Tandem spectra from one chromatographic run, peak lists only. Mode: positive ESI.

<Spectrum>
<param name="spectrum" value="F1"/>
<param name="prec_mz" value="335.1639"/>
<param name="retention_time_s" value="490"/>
<m_z>335.1628 166.9723 243.1311 317.2070 268.0653 121.0303 271.2072 236.9613 261.1795 148.1161 177.0464 238.0317 137.0582 143.0924 215.1776 216.1859 272.1308 147.1256 191.1446 174.9869 181.0648 199.0948</m_z>
<I>100 10 9 9 9 8 8 7 7 7 7 7 7 7 7 6 6 6 6 6 6 6</I>
</Spectrum>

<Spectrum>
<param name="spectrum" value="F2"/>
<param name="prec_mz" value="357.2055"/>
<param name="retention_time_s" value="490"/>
<m_z>357.2023 248.9121 186.0340 315.1927 175.1422 279.1520 181.1184 297.1443 353.1627 203.0910 221.9326 233.0683 310.3146 319.2299 185.0716 289.2063 297.9938 231.1823 355.1897 160.9180 287.9824 303.2317</m_z>
<I>100 9 8 8 8 8 8 8 8 8 8 8 8 8 7 7 7 7 7 7 7 7</I>
</Spectrum>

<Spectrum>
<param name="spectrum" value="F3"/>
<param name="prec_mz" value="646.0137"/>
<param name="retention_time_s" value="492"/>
<m_z>644.0122 646.0146 341.2173 390.1800 339.1891 444.8870 402.9609 643.7366 311.1777 229.0329 387.2568 638.4055 245.0745 279.9041 329.2031 542.8353 515.2127 458.3103 269.1124 582.2047 475.8582 135.0017</m_z>
<I>100 11 9 7 7 6 6 6 5 5 5 5 5 5 5 5 5 5 4 4 4 4</I>
</Spectrum>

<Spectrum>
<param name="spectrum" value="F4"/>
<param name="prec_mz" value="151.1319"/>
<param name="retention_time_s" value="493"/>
<m_z>135.1034 134.0962 151.1311 120.0799 136.1069 148.1125 132.0809 119.0752 106.0633 132.0009 93.0660 149.1171 118.0621 132.1450 91.0550 121.0844</m_z>
<I>100 30 24 15 11 4 4 3 3 3 3 3 2 2 2 2</I>
</Spectrum>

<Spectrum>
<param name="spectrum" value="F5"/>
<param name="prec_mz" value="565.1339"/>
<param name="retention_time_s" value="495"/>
<m_z>139.1352 140.1431 421.1394 234.0340 349.0841 420.1290 96.0784 407.1603 274.0882 409.1561 172.1146 488.1375 332.0392 142.1489 486.1484 236.0314 489.1429 351.0800 430.1016 367.1287 173.1140 241.9719</m_z>
<I>100 70 29 28 27 24 24 22 21 21 18 17 15 14 14 14 13 12 11 11 10 10</I>
</Spectrum>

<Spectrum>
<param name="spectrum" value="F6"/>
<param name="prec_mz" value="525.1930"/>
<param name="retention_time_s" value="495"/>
<m_z>274.0908 139.1362 140.1414 275.0950 172.1145 276.0868 516.1255 97.0878 137.0862 272.2162 314.9595 179.1312 379.0837 277.0860 138.1297 141.1440 342.2232 195.0995 250.0154 341.2042 394.9590 278.0857</m_z>
<I>100 41 19 15 10 8 5 5 4 4 4 4 4 4 4 4 4 3 3 3 3 3</I>
</Spectrum>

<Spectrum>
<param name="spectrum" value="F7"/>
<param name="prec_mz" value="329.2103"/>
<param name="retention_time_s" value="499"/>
<m_z>329.2081 284.3096 227.1304 199.1174 252.0461 297.1116 199.0163 165.9735 226.1087 134.9994 230.8708 139.0857 286.2862 259.1156 109.1090 202.9493 167.0572 140.1392 183.0116 311.2023 285.1425 327.2288</m_z>
<I>100 14 13 12 12 11 11 10 10 9 9 9 9 9 8 8 8 8 8 8 8 7</I>
</Spectrum>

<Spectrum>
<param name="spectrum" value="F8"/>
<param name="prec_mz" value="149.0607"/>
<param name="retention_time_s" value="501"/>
<m_z>135.1038 134.0967 149.0597 120.0796 105.0334 136.1075 117.0665 106.0377 106.0064 121.0917 91.0535 106.0671 108.0783 125.0212 122.0922</m_z>
<I>100 29 15 12 12 8 3 3 2 2 2 2 2 2 2</I>
</Spectrum>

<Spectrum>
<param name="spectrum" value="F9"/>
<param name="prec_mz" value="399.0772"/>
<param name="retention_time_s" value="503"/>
<m_z>399.0738 105.0346 337.1031 215.0158 160.9899 149.0611 216.0222 378.0074 197.0090 199.0079 227.8839 227.9229 355.0466 285.0753 296.9676 267.0472 372.0913 383.2257 268.0101 350.1735 161.9954 338.1014</m_z>
<I>100 21 21 21 20 19 18 15 11 11 10 10 10 10 10 10 10 10 10 10 9 9</I>
</Spectrum>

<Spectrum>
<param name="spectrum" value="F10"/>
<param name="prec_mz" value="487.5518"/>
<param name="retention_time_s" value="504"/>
<m_z>334.0957 179.0037 173.0787 399.0736 105.0312 149.0600 475.1036 249.0504 197.0125 458.9966 335.1073 221.9505 373.0683 289.0846 336.1501 215.0238 472.2877 326.1116 160.9915 267.0465 345.0597 337.0958</m_z>
<I>100 33 33 27 24 23 21 21 21 18 17 17 17 15 15 14 14 14 14 14 14 14</I>
</Spectrum>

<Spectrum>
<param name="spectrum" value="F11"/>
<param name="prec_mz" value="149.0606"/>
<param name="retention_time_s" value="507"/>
<m_z>135.1038 134.0956 120.0810 136.1081 93.0679 128.9493 132.0032 91.0514</m_z>
<I>100 25 9 6 3 2 2 2</I>
</Spectrum>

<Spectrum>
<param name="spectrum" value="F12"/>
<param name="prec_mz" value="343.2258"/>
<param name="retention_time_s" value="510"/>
<m_z>343.2216 341.2064 319.1482 327.7993 320.1801 93.9841 132.9010 163.0763 102.0730 341.1688 329.0328 283.1678 159.1130 243.0412 159.0804 178.9954 213.1447 276.9221 323.1176 285.1828 305.1200 299.2010</m_z>
<I>100 17 9 8 7 7 7 7 7 6 6 6 6 6 6 6 6 6 6 5 5 5</I>
</Spectrum>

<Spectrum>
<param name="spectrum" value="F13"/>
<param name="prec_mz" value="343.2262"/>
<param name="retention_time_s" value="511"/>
<m_z>343.2217 341.2086 163.0720 183.1840 130.0782 229.1113 258.9907 319.1375 273.1463 285.9092 105.0379 247.1101 325.9750 324.2992 283.0895 135.0017 150.8975 175.9782 338.1526 133.1007 341.2450 202.9493</m_z>
<I>100 15 11 7 7 7 7 6 6 6 6 6 6 6 6 6 5 5 5 5 5 5</I>
</Spectrum>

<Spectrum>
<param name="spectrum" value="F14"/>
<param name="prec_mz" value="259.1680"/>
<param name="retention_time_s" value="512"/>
<m_z>259.1650 248.1279 187.0560 199.9945 168.9610 177.0464 106.0254 121.0281 162.0055 95.0890 119.0874 180.0116 194.0751 159.9451 212.1493 241.1584 229.1052 239.0984 109.0965 184.1198 257.2417 168.9351</m_z>
<I>100 21 14 14 14 13 12 12 12 12 12 12 11 11 11 11 10 10 10 10 10 10</I>
</Spectrum>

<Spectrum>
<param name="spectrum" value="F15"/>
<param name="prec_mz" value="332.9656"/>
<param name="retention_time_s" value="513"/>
<m_z>332.9628 166.9845 249.1446 165.9795 331.1877 200.9244 197.9543 281.0439 299.0736 316.2359 199.0416 199.1089 220.1219 109.1007 165.9752 263.9076 315.1819 183.1140 167.9897 251.1402 254.1580 292.2570</m_z>
<I>100 48 19 15 15 14 12 12 12 12 11 11 11 10 10 10 10 10 10 10 9 9</I>
</Spectrum>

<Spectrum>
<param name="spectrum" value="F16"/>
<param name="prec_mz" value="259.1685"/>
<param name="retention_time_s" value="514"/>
<m_z>259.1664 226.1417 131.0811 199.1118 247.0600 133.1008 242.9947 235.1024 189.1222 169.0956 228.9637 157.1261 147.0403 172.0221 177.1206 134.0599 160.9837 149.1303 244.1034 175.1502 201.9978 144.0917</m_z>
<I>100 8 8 8 7 7 7 6 6 6 6 6 5 5 5 5 5 5 5 5 4 4</I>
</Spectrum>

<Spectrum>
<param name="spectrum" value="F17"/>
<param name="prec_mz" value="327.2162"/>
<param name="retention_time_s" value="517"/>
<m_z>327.2134 325.1907 325.2856 290.2193 193.9921 181.1507 197.1537 294.6812 244.9157 122.0594 121.1004 294.9579 261.1572 309.9468 257.0727 286.2830 325.0667 308.2813 325.2197 192.0428 286.1719 291.2679</m_z>
<I>100 12 7 7 6 6 6 6 6 5 5 5 5 5 5 4 4 4 4 4 4 4</I>
</Spectrum>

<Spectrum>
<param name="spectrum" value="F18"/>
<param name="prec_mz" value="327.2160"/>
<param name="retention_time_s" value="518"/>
<m_z>327.2152 325.2152 180.0808 323.1499 215.0551 263.9077 107.0834 275.1730 200.0847 100.0723 254.1200 245.1058 273.2188 295.1357 285.2811 135.0041 308.2918 115.0544 143.0925 164.1123 205.0272 283.0260</m_z>
<I>100 10 8 8 7 7 7 7 7 7 7 7 7 7 6 6 6 6 5 5 5 5</I>
</Spectrum>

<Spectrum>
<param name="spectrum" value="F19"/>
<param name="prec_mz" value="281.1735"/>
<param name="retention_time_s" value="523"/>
<m_z>281.1723 237.9734 259.1860 257.0193 238.0501 124.9277 196.1238 212.0971 91.0534 178.0727 124.0174 209.0820 224.0426 180.8882 189.0483 199.1679 235.0810 127.0499 243.9075 171.1201 162.1296 253.1247</m_z>
<I>100 52 52 50 46 44 43 42 41 40 36 35 35 34 34 34 34 33 32 31 31 31</I>
</Spectrum>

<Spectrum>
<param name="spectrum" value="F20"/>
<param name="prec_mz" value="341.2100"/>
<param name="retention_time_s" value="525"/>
<m_z>341.2057 255.2292 326.3060 339.1911 233.9108 116.9492 95.0871 197.9117 282.2753 190.1362 147.1199 325.2066 163.0762 295.0809 321.1780 248.1216 301.2113 321.2458 324.2880 222.9775 255.2697 308.2882</m_z>
<I>100 60 40 33 16 15 14 14 14 13 13 13 12 12 12 12 12 12 12 11 11 11</I>
</Spectrum>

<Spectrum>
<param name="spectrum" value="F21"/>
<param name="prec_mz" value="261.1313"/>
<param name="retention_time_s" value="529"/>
<m_z>261.1302 162.0663 193.0038 197.0001 197.1314 257.2546 157.9054 236.9676 240.0997 254.9487 129.0656 174.0484 101.9484 235.8660 259.1638 98.9882 129.9262 211.1101 231.0887 204.1020 230.1065 199.9383</m_z>
<I>100 17 17 17 16 15 15 15 14 14 13 13 12 12 12 11 11 11 11 11 11 11</I>
</Spectrum>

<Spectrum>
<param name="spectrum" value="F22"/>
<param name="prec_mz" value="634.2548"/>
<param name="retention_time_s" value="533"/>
<m_z>634.2501 173.0785 389.1801 557.2139 155.0672 188.1054 539.2188 541.2599 568.9315 631.2425 342.1276 584.2232 337.2748 504.6159 367.1021 589.9905 107.9687 167.9923 357.0770 358.1583 447.1861 631.3900</m_z>
<I>100 33 20 20 17 17 17 16 16 16 15 15 14 14 14 14 14 14 14 14 14 14</I>
</Spectrum>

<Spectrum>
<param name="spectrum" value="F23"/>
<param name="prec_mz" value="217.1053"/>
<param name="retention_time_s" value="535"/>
<m_z>217.1044 128.9855 204.1107 205.1042 160.0887 163.0687 193.0038 215.1223 120.0406 182.1082 163.1068 123.0774 130.9923 156.8942 198.1050 133.9241 215.2245 205.7774 192.0373 163.9365 154.9311 204.0822</m_z>
<I>100 18 16 15 15 14 14 14 14 13 13 12 12 12 11 10 10 10 9 8 8 7</I>
</Spectrum>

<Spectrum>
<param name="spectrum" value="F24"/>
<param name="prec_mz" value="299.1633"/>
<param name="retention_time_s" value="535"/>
<m_z>299.1620 227.1425 266.1660 283.2169 268.2742 285.9969 177.9958 225.0956 247.2400 235.1330 282.2790 258.2419 254.9774 136.1210 259.1702 275.9957 143.0854 241.2699 161.0571 186.9419 213.1740 263.2067</m_z>
<I>100 25 20 19 18 18 17 16 16 16 15 15 15 15 15 14 14 14 14 14 14 13</I>
</Spectrum>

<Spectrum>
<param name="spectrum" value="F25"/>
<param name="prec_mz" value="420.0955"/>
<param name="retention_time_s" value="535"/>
<m_z>214.9978 228.0852 295.2000 344.9571 150.0237 351.1666 408.3081 216.0000 184.0741 255.9253 266.0914 379.8594 251.9831 338.0467 358.2113 359.1762 119.0831 167.0342 415.4855 97.0985 152.9508 313.1999</m_z>
<I>100 31 24 18 16 15 15 15 15 15 15 14 13 13 13 13 13 12 12 12 12 12</I>
</Spectrum>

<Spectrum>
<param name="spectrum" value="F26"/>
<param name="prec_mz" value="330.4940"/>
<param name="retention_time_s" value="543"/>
<m_z>312.3264 286.3171 289.1591 269.9359 269.1798 106.0848 133.1054 279.9575 88.0777 257.2290 207.0354 218.8689 291.1015 271.2388 287.3076 243.2088 313.1082 283.2738 182.0115 227.9410 250.1950 281.1775</m_z>
<I>100 76 74 68 65 62 62 62 60 60 59 57 57 56 55 54 54 53 52 52 52 51</I>
</Spectrum>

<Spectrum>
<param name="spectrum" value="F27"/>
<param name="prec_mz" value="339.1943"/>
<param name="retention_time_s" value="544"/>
<m_z>339.1929 337.1031 337.1850 155.1045 337.1751 337.2709 156.9590 264.0533 230.1609 294.0700 294.9443 213.1681 266.1173 230.9466 231.1674 243.2058 322.2812 255.1045 205.0899 321.1639 161.9270 323.2177</m_z>
<I>100 54 26 21 20 19 15 15 14 14 13 12 12 11 11 11 11 11 11 11 10 9</I>
</Spectrum>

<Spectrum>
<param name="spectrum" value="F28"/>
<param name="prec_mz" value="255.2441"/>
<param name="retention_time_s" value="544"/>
<m_z>255.2418 130.1596 156.1374 226.1179 174.9870 239.9517 142.9759 129.9443 173.1333 155.0698 194.9329 156.0925 210.1137 236.0892 162.1348 230.9466 170.1817 243.2120 166.9056 215.1486 224.0845 230.0220</m_z>
<I>100 32 16 8 6 6 6 6 6 6 6 5 5 5 5 5 5 5 4 4 4 4</I>
</Spectrum>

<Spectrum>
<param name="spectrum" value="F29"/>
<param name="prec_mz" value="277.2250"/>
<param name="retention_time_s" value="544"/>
<m_z>277.2244 259.1670 119.0788 167.9924 226.0461 145.0202 107.0855 233.9261 194.9412 165.0672 236.0922 134.9995 233.0624 251.1119 190.0458 170.9328 171.1333 255.0505 191.1861 241.9380 224.0994 231.9669</m_z>
<I>100 15 14 14 14 13 13 13 13 13 13 12 12 11 11 11 11 11 10 10 10 10</I>
</Spectrum>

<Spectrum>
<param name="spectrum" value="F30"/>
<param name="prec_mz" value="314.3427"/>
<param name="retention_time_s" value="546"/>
<m_z>314.3422 297.1820 265.2531 272.1147 226.9626 234.9683 144.9675 210.1512 145.1017 228.1154 179.0728 271.2061 203.0486 279.1655 187.0670 222.1166 263.1906 294.3123 175.1134 257.2227 312.3320 191.0815</m_z>
<I>100 29 24 18 14 14 14 13 13 12 12 12 12 12 11 11 11 11 10 10 10 10</I>
</Spectrum>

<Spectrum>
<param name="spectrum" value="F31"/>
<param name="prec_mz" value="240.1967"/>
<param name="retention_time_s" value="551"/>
<m_z>240.1955 234.9804 203.9713 187.0861 189.1004 180.0968 218.1099 221.1063 225.1642 143.0378 171.1124 183.9849 181.8558 221.0323 159.9753 125.0969 156.0577 162.0663 183.1787 109.1008 201.1163 130.9981</m_z>
<I>100 50 41 40 39 36 34 34 32 31 30 30 30 30 29 29 29 28 28 26 25 24</I>
</Spectrum>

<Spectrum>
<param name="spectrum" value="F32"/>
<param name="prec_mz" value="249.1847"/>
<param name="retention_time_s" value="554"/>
<m_z>249.1845 193.1212 205.0994 210.8152 137.0620 189.1304 215.9988 83.9417 236.1319 237.1330 232.9257 237.0717 105.0705 133.0640 166.9338 243.2647 188.0154 183.1194 187.9690 191.1805 203.0571 178.0940</m_z>
<I>100 41 28 25 19 18 18 18 17 17 17 16 16 16 14 13 13 12 12 12 12 10</I>
</Spectrum>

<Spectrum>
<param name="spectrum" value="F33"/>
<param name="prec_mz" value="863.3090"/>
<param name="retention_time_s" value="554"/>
<m_z>622.0310 242.2838 623.0306 315.0056 539.9875 566.7028 309.9573 574.8141 224.9790 243.2858 545.3468 627.1417 572.1166 788.0097 582.5602 164.9496 172.1187 731.7006 558.0096 754.8626 327.2159 666.9474</m_z>
<I>100 30 16 8 7 7 7 7 7 6 6 6 6 6 6 6 6 6 6 6 5 5</I>
</Spectrum>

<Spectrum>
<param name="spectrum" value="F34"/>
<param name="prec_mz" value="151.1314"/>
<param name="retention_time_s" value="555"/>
<m_z>135.1039 134.0963 151.1305 120.0799 136.1078 119.0744 149.1217 92.0532</m_z>
<I>100 31 29 13 10 3 3 2</I>
</Spectrum>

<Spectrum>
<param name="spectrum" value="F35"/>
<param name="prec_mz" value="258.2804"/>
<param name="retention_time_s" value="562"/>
<m_z>258.2784 184.0713 152.0880 107.0834 211.1273 240.0503 221.9505 214.9238 117.9175 132.0078 235.1726 217.1619 243.0443 149.1279 165.1234 130.0691 103.0748 243.1746 256.3010 95.0871</m_z>
<I>100 9 9 8 8 8 7 7 7 7 7 6 6 6 6 6 6 4 4 3</I>
</Spectrum>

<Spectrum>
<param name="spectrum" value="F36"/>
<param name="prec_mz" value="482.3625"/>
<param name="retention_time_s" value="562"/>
<m_z>482.3585 184.0703 104.1061 125.0012 172.1161 318.2636 379.1885 245.1867 363.2383 443.9096 141.1659 473.6684 428.4896 299.1717 185.0744 136.9371 125.1347 205.1155 291.8965 340.2896 427.0983 441.2979</m_z>
<I>100 34 31 18 18 12 12 11 11 11 11 11 11 10 10 10 10 10 10 10 10 9</I>
</Spectrum>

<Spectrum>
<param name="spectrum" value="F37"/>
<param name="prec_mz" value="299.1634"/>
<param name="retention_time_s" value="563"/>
<m_z>299.1608 258.2776 281.1891 257.2495 259.2695 274.1407 271.1274 183.0775 197.1873 235.1391 121.0326 135.1174 212.1495 255.2126 109.1008 170.0727 269.0636 279.1290 119.0874 290.1719 154.9435 197.0979</m_z>
<I>100 14 12 9 8 7 7 7 7 7 6 6 6 6 6 6 6 6 6 6 6 6</I>
</Spectrum>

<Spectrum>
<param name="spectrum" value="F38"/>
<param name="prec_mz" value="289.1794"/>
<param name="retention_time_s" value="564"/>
<m_z>289.1758 172.1266 157.0976 270.1956 185.0950 203.1734 158.1055 191.1475 271.2401 287.2390 121.0632 258.0117 215.1427 259.2407 186.1016 188.1492 273.2251 286.2897 211.1245 142.0754 145.0633 174.1325</m_z>
<I>100 8 7 6 6 6 5 4 4 4 4 4 4 4 4 4 4 4 3 3 3 3</I>
</Spectrum>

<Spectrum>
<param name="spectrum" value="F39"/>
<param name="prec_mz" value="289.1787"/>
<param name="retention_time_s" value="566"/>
<m_z>289.1757 287.2426 272.2492 171.0837 143.0949 277.1076 215.1835 287.1960 271.2418 185.0933 191.1750 97.0631 105.0705 159.0829 107.9708 123.1016 228.2325 245.0995 287.3142 203.1422 198.1329 145.1016</m_z>
<I>100 28 18 16 16 16 15 15 14 14 14 13 13 13 13 13 13 13 13 12 12 12</I>
</Spectrum>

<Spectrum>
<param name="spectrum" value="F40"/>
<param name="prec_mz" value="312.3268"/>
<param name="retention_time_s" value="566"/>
<m_z>312.3253 291.2341 300.2347 233.0715 293.7355 248.1561 290.6975 256.9960 97.9908 308.0262 200.0621 310.1921 131.0879 163.0991 197.0056 166.0582 270.1451 128.0636 149.0609 130.9968 273.1891 288.1042</m_z>
<I>100 16 16 11 11 10 10 9 9 9 8 8 8 8 8 8 8 7 7 7 7 7</I>
</Spectrum>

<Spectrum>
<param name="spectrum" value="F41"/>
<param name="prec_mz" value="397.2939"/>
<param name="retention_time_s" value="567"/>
<m_z>397.2931 356.2079 280.1917 316.2161 328.2175 357.2037 298.2062 300.2209 196.9861 354.2334 239.1415 290.8468 327.9327 239.1631 338.3446 274.9089 351.9634 154.9384 346.9892 359.2147 395.2084 310.2029</m_z>
<I>100 48 29 22 21 19 17 17 15 15 14 14 14 13 13 13 13 12 12 12 11 11</I>
</Spectrum>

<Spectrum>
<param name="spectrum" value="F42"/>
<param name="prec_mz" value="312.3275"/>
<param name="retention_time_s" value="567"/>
<m_z>312.3242 271.1667 269.2954 228.2386 294.3110 258.1268 262.9323 310.1747 291.2340 279.1722 286.9131 197.9286 210.9568 149.1304 293.2128 225.1702 305.1653 176.1579 221.9832 256.0049 266.1628 301.0181</m_z>
<I>100 13 9 9 9 8 8 8 8 8 8 7 7 6 6 6 6 6 6 6 6 6</I>
</Spectrum>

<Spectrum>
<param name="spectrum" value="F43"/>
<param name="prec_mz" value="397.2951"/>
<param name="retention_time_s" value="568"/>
<m_z>397.2926 356.2085 280.1935 357.1988 366.9994 377.9921 180.9606 358.9876 175.1503 172.1188 133.0985 166.9905 266.1758 328.2198 390.3021 131.0037 309.1695 394.3346 395.3341 327.2196 230.1609 346.1853</m_z>
<I>100 21 21 18 17 17 16 16 16 16 15 14 14 14 14 13 13 13 13 13 12 12</I>
</Spectrum>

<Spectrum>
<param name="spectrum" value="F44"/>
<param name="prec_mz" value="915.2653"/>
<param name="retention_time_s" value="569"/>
<m_z>294.2402 644.0087 295.2449 756.3015 627.8199 830.1628 711.1588 312.9955 341.2044 296.2411 702.1651 380.8607 380.1425 756.9749 293.9676 667.7496 878.9693 135.0018 388.0563 289.2133 293.2480 835.7573</m_z>
<I>100 18 13 11 11 10 10 9 9 9 9 9 8 8 8 8 8 8 7 7 7 7</I>
</Spectrum>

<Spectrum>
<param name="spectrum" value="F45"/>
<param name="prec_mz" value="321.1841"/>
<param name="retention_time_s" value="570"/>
<m_z>321.1813 175.1465 319.2282 284.2056 143.0853 275.2361 247.9649 105.0723 258.1298 286.2223 287.1354 254.0882 272.9095 181.1238 205.1610 233.0198 319.2015 319.3296 59.0648 169.1033 255.2156 301.2169</m_z>
<I>100 21 12 12 11 10 10 10 10 10 10 9 9 9 8 8 8 8 8 8 8 8</I>
</Spectrum>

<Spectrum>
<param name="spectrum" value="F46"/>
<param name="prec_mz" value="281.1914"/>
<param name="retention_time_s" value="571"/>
<m_z>281.1877 211.1069 198.1000 258.1362 265.0048 246.1037 170.9744 185.1366 149.0525 264.9756 279.1188 209.1339 253.1576 223.1514 183.0723 224.0814 254.1624 265.1858 253.2039 255.2124 128.0614 184.1144</m_z>
<I>100 26 22 14 13 13 12 12 12 12 12 11 11 11 11 11 11 11 10 10 10 10</I>
</Spectrum>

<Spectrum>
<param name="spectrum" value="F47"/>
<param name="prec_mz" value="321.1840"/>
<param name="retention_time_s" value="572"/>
<m_z>321.1824 319.2275 303.2339 275.2304 301.2202 107.9728 211.9321 157.1061 162.0613 276.2370 278.2153 176.1129 144.9890 199.8877 215.1806 244.9936 143.0830 161.0974 218.1951 296.0287 210.1367 281.2509</m_z>
<I>100 20 11 10 9 8 8 8 8 8 7 7 7 7 7 7 7 7 6 6 6 6</I>
</Spectrum>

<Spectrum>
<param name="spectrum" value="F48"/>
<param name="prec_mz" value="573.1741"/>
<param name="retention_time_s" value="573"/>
<m_z>573.1720 184.0767 225.1194 107.0896 465.9728 155.0946 427.1107 537.3501 291.8660 373.1671 471.1898 551.6251 173.0783 268.0851 392.3177 381.9217 451.1234 460.1742 513.7233 493.2009 372.9825 419.5029</m_z>
<I>100 15 13 12 11 11 10 10 10 9 9 9 9 9 9 8 8 8 8 8 8 8</I>
</Spectrum>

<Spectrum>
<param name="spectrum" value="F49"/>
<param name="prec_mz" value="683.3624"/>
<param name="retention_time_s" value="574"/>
<m_z>365.1354 343.2220 341.2078 366.1379 342.2041 340.2052 344.2228 365.2214 236.1289 250.9605 418.0734 681.3018 207.1614 401.2012 658.6898 493.3866 569.1501 333.2120 271.1962 640.1367 345.2372 354.8555</m_z>
<I>100 43 21 21 9 9 7 6 5 5 5 5 5 5 5 5 5 5 5 5 5 5</I>
</Spectrum>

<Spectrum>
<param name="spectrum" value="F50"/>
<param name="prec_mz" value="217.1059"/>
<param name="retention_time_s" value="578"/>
<m_z>217.1038 158.9575 197.1286 161.9980 206.8866 105.0278 155.0847 128.9842 177.0121 196.9582 201.1051 215.0610 215.1106</m_z>
<I>100 14 13 12 11 11 11 10 10 10 7 6 6</I>
</Spectrum>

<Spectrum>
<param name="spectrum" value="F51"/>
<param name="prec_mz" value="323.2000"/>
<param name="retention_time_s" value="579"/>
<m_z>321.1802 321.2377 121.0238 187.1460 133.1008 243.1003 203.1820 302.0445 167.9150 231.8821 273.1695 263.2132 267.2093 105.0665 257.2154 284.0918 226.0491 285.2206 303.2390 199.0445 215.1486 275.1203</m_z>
<I>100 46 15 15 14 14 13 13 13 13 12 12 12 11 11 11 11 11 11 11 10 10</I>
</Spectrum>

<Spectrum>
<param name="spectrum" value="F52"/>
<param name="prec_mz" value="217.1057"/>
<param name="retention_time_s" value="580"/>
<m_z>217.1035 207.9957 135.0803 147.0330 171.1175 199.0051 215.1251 187.1214 193.0037 146.0621 132.9722 197.0139 186.1019 130.0781 163.1448</m_z>
<I>100 15 15 15 14 13 12 12 11 10 9 9 9 8 7</I>
</Spectrum>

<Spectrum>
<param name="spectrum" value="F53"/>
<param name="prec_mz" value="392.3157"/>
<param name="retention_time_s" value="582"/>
<m_z>392.3210 358.0078 243.9978 301.1001 143.0925 347.9945 350.4342 233.0684 281.2342 154.9384 333.9498 366.0353 341.0279 369.0074 236.1655 149.0246 245.9883 311.8733 390.3109 119.0917 237.0625 287.2771</m_z>
<I>100 70 34 33 33 33 32 32 31 30 30 30 29 29 28 27 27 27 27 26 26 25</I>
</Spectrum>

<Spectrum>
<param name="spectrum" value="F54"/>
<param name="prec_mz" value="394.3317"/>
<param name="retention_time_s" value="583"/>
<m_z>394.3280 392.3107 351.1649 354.9943 392.2389 258.8787 105.0277 124.9968 135.1151 184.0740 231.1190 264.2635 355.2455 371.8996 384.1927 121.1096 373.1902 214.1310 267.9809 287.3245 371.7576 149.0210</m_z>
<I>100 30 14 13 12 12 12 12 12 12 11 11 11 11 11 11 11 11 11 11 11 10</I>
</Spectrum>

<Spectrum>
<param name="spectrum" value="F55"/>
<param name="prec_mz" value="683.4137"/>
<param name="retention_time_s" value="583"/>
<m_z>365.1342 341.2090 683.4078 342.2131 366.1392 367.1385 338.1784 343.2216 558.2778 243.0970 338.1072 359.2261 341.3053 581.3121 680.6113 224.9463 102.0630 221.1478 655.8616 265.1669 341.9401 577.9869</m_z>
<I>100 68 22 17 16 6 6 6 3 3 3 3 3 3 3 3 3 3 3 3 3 3</I>
</Spectrum>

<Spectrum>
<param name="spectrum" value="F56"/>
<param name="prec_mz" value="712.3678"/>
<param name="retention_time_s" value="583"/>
<m_z>365.1344 366.1398 367.1411 368.1431 712.3605 644.0316 373.2325 577.2694 371.1625 677.8034 571.8693 365.0804 691.3936 368.0906 372.2182 541.8808 683.4022 386.2198 392.3138 292.2266 655.3521 669.3706</m_z>
<I>100 80 53 20 17 8 8 5 5 5 5 5 5 5 5 5 5 5 5 4 4 4</I>
</Spectrum>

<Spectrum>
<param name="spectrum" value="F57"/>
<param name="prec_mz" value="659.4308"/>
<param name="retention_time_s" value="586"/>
<m_z>362.9124 341.2083 342.2165 359.2198 380.9225 246.9200 616.1757 365.1273 228.9089 363.9128 336.3202 406.2075 196.9330 285.1358 381.9173 589.2852 316.0485 344.2218 405.1573 339.1434 521.4520 155.0945</m_z>
<I>100 87 23 20 18 15 15 13 9 9 8 8 8 8 8 8 7 7 7 7 7 7</I>
</Spectrum>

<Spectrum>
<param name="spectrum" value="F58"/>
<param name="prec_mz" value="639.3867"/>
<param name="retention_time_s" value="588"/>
<m_z>341.2073 338.9453 639.3804 337.2750 342.2108 339.1901 337.0966 343.2210 636.4309 495.4402 330.0769 340.9469 324.9662 339.9453 323.9624 328.9462 520.6478 337.1263 322.9749 327.2289 300.9972 434.9776</m_z>
<I>100 27 25 23 18 10 9 9 9 9 8 8 8 8 8 8 7 7 7 7 7 7</I>
</Spectrum>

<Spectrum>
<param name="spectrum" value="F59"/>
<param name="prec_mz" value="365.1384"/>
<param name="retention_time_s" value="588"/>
<m_z>365.1362 327.2301 322.9739 325.2079 323.9771 362.9171 305.7114 177.0915 178.9769 175.1476 252.1474 274.9864 280.0840 321.1781 192.1421 326.2153 158.9657 243.1002 170.1090 323.2069 330.2650 348.3028</m_z>
<I>100 65 26 20 7 7 6 5 5 5 5 5 5 5 5 5 5 5 4 4 4 4</I>
</Spectrum>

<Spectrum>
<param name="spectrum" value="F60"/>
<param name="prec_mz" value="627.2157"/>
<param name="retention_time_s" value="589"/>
<m_z>327.2285 322.9728 324.9699 325.2145 328.2318 323.9757 326.2141 624.0320 325.9655 329.2402 329.1999 323.1963 340.9958 260.8549 326.9616 315.1823 291.9680 422.0953 595.3617 338.9034</m_z>
<I>100 48 28 23 18 17 11 8 6 4 3 3 2 2 2 2 2 2 2 2</I>
</Spectrum>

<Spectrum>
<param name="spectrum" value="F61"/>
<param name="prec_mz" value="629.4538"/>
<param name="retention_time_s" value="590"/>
<m_z>327.2277 325.2119 341.2055 328.2310 327.1908 323.1932 307.2050 172.1188 312.3234 330.9345 489.3545 134.9995 395.8932 309.2220 158.9751 288.9189 547.8875 215.1018 322.9281 333.1321 563.9868 313.1716</m_z>
<I>100 69 47 29 26 17 16 16 14 13 13 13 13 13 12 12 12 12 12 11 11 11</I>
</Spectrum>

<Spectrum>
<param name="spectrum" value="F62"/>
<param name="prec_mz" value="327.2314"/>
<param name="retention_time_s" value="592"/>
<m_z>327.2283 325.2101 289.1117 194.9579 199.1315 189.1332 252.9602 149.0890 213.1564 129.0633 135.1197 226.1208 109.0633 165.9684 219.1162 135.0041 149.0696 143.0901 114.9775 233.0745 275.0744 156.0900</m_z>
<I>100 49 15 14 14 13 13 12 12 12 11 11 11 11 11 11 11 10 10 10 10 10</I>
</Spectrum>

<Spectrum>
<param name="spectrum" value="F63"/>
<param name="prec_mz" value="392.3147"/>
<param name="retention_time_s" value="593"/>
<m_z>392.3112 308.9211 349.0078 390.3005 264.2710 107.0854 264.8850 341.9474 348.0020 390.7661 301.1112 334.9362 251.1182 203.0713 325.2119 184.0767 208.0417 235.0597 330.0987 301.1423 229.9224 313.6719</m_z>
<I>100 20 19 18 17 17 16 16 15 15 15 14 14 13 13 13 13 13 13 13 13 13</I>
</Spectrum>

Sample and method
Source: Veillonella oral taxon 158
Instrument: maXis
Preparation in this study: Biofilm ethyl acetate extraction, then acetonitrile/methanol; UHPLC Kinetex C18 with maXis qTOF, positive ESI, m/z 100-2000, data-dependent MS/MS.
Material: biofilm extract
Project: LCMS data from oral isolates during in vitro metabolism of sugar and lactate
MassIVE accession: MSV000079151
